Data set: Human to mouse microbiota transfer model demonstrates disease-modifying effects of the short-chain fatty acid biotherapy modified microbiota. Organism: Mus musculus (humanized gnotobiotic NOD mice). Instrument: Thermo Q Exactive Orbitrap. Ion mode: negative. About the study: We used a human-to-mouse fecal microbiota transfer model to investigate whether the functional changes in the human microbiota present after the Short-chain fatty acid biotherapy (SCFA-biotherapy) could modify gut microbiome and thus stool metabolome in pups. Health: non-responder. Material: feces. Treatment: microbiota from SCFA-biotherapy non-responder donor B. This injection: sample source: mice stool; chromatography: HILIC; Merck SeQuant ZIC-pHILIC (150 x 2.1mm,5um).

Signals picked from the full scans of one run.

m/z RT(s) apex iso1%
301.165 644 4.0e7 17
150.079 644 8.1e6 19
180.981 644 5.0e6 -
341.147 644 3.1e6 16
206.062 646 3.1e6 -
206.012 647 3.6e6 -
155.010 648 6.2e6 -
206.045 648 5.5e8 11
162.056 648 2.1e7 -
413.098 648 7.7e6 24
139.040 648 5.3e6 8
227.023 649 1.5e8 13
163.061 649 1.3e7 -
245.048 649 5.2e6 -
206.066 650 4.4e6 -
206.030 650 3.7e6 -
267.073 651 4.5e7 11
191.002 651 1.2e7 8
269.066 651 9.4e6 14
305.070 652 2.5e7 14
135.031 652 8.1e6 9
152.031 653 1.4e7 18
266.089 657 5.1e6 -
217.108 658 8.4e6 12
226.035 659 9.9e6 -
231.051 659 3.9e6 10
286.093 660 7.5e6 16
159.077 665 1.3e7 7
203.056 666 4.9e6 9
287.125 669 6.7e6 13
206.082 669 3.3e6 -
229.071 671 8.4e6 10
149.072 671 4.9e6 9
177.040 672 6.5e6 8
222.063 673 2.9e7 8
247.118 674 5.4e6 11
187.097 676 4.6e6 10
202.018 676 3.6e6 8
158.046 678 2.1e7 7
319.082 678 3.4e6 13
179.056 680 1.0e7 7
289.093 680 6.0e6 -
148.044 681 7.1e6 -
217.072 690 1.2e7 8
221.066 690 3.9e6 -
173.057 695 3.6e6 -
203.083 696 4.2e6 -
253.035 698 4.3e6 12
259.130 698 3.8e6 -
215.056 701 9.3e6 9
205.072 701 3.9e6 7
266.089 702 3.8e6 12
182.046 704 6.7e6 10
211.028 705 3.5e6 7
151.026 708 3.9e6 -
177.040 711 5.5e6 -
137.061 717 1.1e7 -
290.088 719 4.8e7 13
238.058 719 4.9e6 5
181.050 720 1.3e7 10
203.067 723 3.9e6 9
252.073 723 3.8e6 -
283.039 723 3.6e6 17
255.135 729 6.0e6 13
149.045 733 4.3e7 6
387.060 733 2.1e7 15
197.012 733 1.7e7 6
323.098 733 4.5e6 -
294.084 735 1.2e7 12
275.077 738 4.0e6 12
209.066 739 1.9e7 7
105.019 740 1.3e7 4
215.056 741 5.5e6 11
116.072 742 2.1e7 6
179.056 743 9.9e6 7
254.067 744 1.1e7 12
165.040 744 3.4e6 5
202.072 745 3.4e6 7
236.077 751 4.3e6 9
227.023 754 6.4e7 7
100.985 760 9.9e6 -
114.056 761 1.3e7 -
222.040 761 4.9e6 -
359.157 762 1.2e7 16
271.130 762 3.6e6 14
221.066 767 1.0e7 -
207.051 767 6.8e6 8
191.056 767 3.3e6 8
172.061 768 7.0e6 -
205.035 769 7.4e6 8
135.030 770 6.3e6 4
144.975 773 4.0e6 -
262.093 773 4.4e6 11
326.099 777 4.7e6 15
321.049 782 7.4e6 12
165.040 783 5.1e7 6
180.066 783 3.4e7 10
202.048 783 5.7e6 11
274.104 786 7.2e6 10
180.981 788 5.6e6 5
389.075 792 6.4e6 -
313.140 800 5.2e6 17
247.082 802 4.1e6 9
308.099 803 4.4e6 -
284.125 813 3.4e6 13
275.125 815 6.9e6 11
340.151 816 4.8e6 18
312.095 818 8.2e6 -
182.997 823 1.5e7 4
205.035 823 4.4e6 8
122.072 824 2.7e7 7
166.062 824 1.8e7 8
188.044 824 6.1e6 -
138.019 825 4.7e6 -
346.055 825 3.5e6 13
262.056 826 1.5e7 -
305.135 835 5.8e6 16
154.062 836 9.0e6 7
305.087 844 1.1e7 14
254.067 845 1.7e7 13
203.067 847 5.9e6 -
289.140 855 1.0e7 14
293.099 855 3.3e6 12
257.066 866 9.0e6 11
188.056 867 3.1e7 8
389.072 868 3.6e6 18
118.051 870 3.7e6 -
227.115 872 4.6e7 9
154.062 872 9.5e6 7
215.033 872 5.3e6 8
161.045 873 3.6e6 -
193.035 879 3.8e6 -
204.051 883 3.6e6 10
264.109 885 4.2e6 12
315.130 885 3.3e6 15
88.040 889 3.2e6 -
215.056 891 3.6e6 9
287.077 891 3.6e6 -
195.051 891 3.5e6 6
168.028 892 7.5e6 6
146.046 893 1.6e8 6
128.035 893 9.3e6 6
304.103 893 3.5e6 -
177.040 898 1.1e7 8
174.040 899 4.9e7 7
241.055 899 5.9e6 -
186.040 901 9.5e6 8
240.051 902 5.3e7 -
145.062 903 1.5e7 -
271.141 903 1.2e7 13
217.036 903 3.2e6 -
179.056 906 7.2e6 7
226.036 907 4.0e6 10
318.130 912 1.8e7 12
132.030 915 3.5e7 4
253.119 915 4.5e6 14
299.136 917 2.6e7 14
264.072 920 4.4e6 -
116.072 922 1.8e7 6
264.108 924 6.6e6 11
301.115 926 3.1e6 -
124.007 927 5.5e6 -
214.048 930 9.4e6 6
319.114 933 4.9e6 12
335.146 937 4.7e6 16
253.056 937 3.3e6 -
257.125 939 1.7e7 11
117.019 941 7.1e7 5
211.024 941 1.2e7 10
147.030 942 2.8e7 6
94.980 942 3.1e6 -
294.083 943 5.7e6 14
129.019 943 3.8e6 6
271.046 946 6.1e6 13
173.009 948 2.1e7 7
210.992 948 3.8e6 7
174.088 952 1.1e7 7
131.082 952 4.7e6 5
104.035 956 3.6e6 -
301.151 960 1.2e7 14
299.136 962 3.3e6 13
145.014 977 4.9e6 6
287.136 985 6.3e6 13
103.004 987 2.2e7 4
260.125 988 1.4e7 11
133.014 1001 3.2e7 5
115.003 1002 4.1e6 5
116.959 1006 1.2e7 -
160.949 1010 8.4e6 -
217.119 1010 8.2e6 11
139.975 1012 3.5e6 -
245.125 1013 4.2e6 -
339.129 1025 8.0e6 -
355.102 1026 2.0e7 14
635.299 1026 1.3e7 30
317.146 1027 3.0e8 14
673.255 1027 3.3e6 30
261.072 1028 4.3e6 12
94.980 1030 3.9e6 -
307.151 1041 6.8e6 13
381.108 1051 3.4e6 15
203.104 1062 1.1e7 9
236.023 1062 3.4e6 7
94.980 1102 3.5e6 -
335.157 1103 1.3e7 13
191.019 1108 5.0e6 7
96.960 1113 4.0e6 -
96.960 1119 6.8e6 -
96.960 1124 9.7e6 -
275.023 1163 4.1e6 11
307.151 1215 9.6e6 14
445.241 1263 6.2e6 21
307.151 1268 6.4e6 14
432.198 1281 3.7e6 22
317.146 1293 1.5e7 14
90.971 1297 3.4e6 -
145.098 1332 6.8e6 7
90.971 1332 3.3e6 -
94.980 1332 3.2e6 -
173.104 1410 9.3e6 7
90.971 1478 3.2e6 -
90.971 1531 3.6e6 -
90.971 1557 3.5e6 -
256.919 1629 3.1e6 -
94.980 1630 2.8e7 -
166.054 1643 6.2e6 -
255.232 1647 1.9e7 -
225.160 1647 1.0e7 13
677.495 1647 5.2e6 42
451.328 1648 1.4e7 28
283.264 1648 7.9e6 21
739.496 1648 6.0e6 -
253.010 1648 3.4e6 -
513.328 1649 9.5e6 -
256.236 1658 3.3e6 -
227.201 1659 8.1e6 17
515.327 1705 3.5e6 -
514.324 1707 1.2e7 -
740.497 1707 3.4e6 32
